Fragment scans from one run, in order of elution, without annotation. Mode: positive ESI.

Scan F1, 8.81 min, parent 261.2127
strong (>30%): 134.9987 198.9146 257.2725 259.0822 259.1142

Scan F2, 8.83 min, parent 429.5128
strong (>30%): 148.1520 173.0685 226.9493 370.3210
medium (5-30%): 120.0790 158.9592 159.9704 160.1264 162.1370 224.9351 226.9211 386.8599 415.2646 427.2923

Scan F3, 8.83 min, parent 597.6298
strong (>30%): 135.0009 154.9641 183.0430 215.0955 226.9471 278.0445 465.2146 562.8521 571.3672 575.7085 580.4879 582.1191 582.3303 595.3866

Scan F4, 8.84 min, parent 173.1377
strong (>30%): 126.1346 127.1715 139.8174 144.0775 161.1150
medium (5-30%): 140.9703

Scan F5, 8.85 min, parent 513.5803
strong (>30%): 184.9138 226.9455 270.9834 273.2581 309.9851 312.9922 375.2278 378.7977 381.2998 433.1197 447.8528 497.4060 510.8510 511.8164

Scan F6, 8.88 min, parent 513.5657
strong (>30%): 128.9460 135.0010 219.0887 304.1140 309.9846 362.9149 368.1649 377.0102 379.9212 380.0492 427.2053 447.9081 504.5402 511.3523

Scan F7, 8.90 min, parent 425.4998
strong (>30%): 135.0009 154.1478 257.0586 273.9388 287.9673 295.2168 308.0650 313.8546 334.9320 337.1169 390.2094 394.2487 395.4745 411.7800

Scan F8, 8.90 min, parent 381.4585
strong (>30%): 85.1057 164.8058 177.1047 215.8958 216.9145 242.0568 264.9278 294.1613 315.0084 315.8990 379.1921 379.2928 379.3394 379.4246

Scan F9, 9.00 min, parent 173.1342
strong (>30%): 124.9731 139.9822 146.0909 154.0293
medium (5-30%): 98.0996

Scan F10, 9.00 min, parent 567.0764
strong (>30%): 167.1799 226.9514 283.0037 291.2372 334.2152 362.9279 371.2447 430.9136 496.3098 564.3488 564.6343 564.8646 565.3856 565.4755

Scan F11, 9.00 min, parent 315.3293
strong (>30%): 121.0404 134.9964 136.8802 138.8990 141.8507 184.8919 209.8459 241.1476 313.2104
medium (5-30%): 312.3900 313.1501

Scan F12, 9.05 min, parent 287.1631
strong (>30%): 144.0966 150.9699 151.0701 158.1184 158.9552 213.8423 215.8870 217.1049 218.1235 242.8499 249.1383 273.2147
medium (5-30%): 96.0625 192.2196

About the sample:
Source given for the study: Homo sapiens
Acquired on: maXis
Study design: Skin swabs from many body sites of two healthy volunteers were analysed by LC-MS/MS to map the molecular composition of the skin surface in 3D. Beauty products used by the subjects and blanks are also included.
Dataset: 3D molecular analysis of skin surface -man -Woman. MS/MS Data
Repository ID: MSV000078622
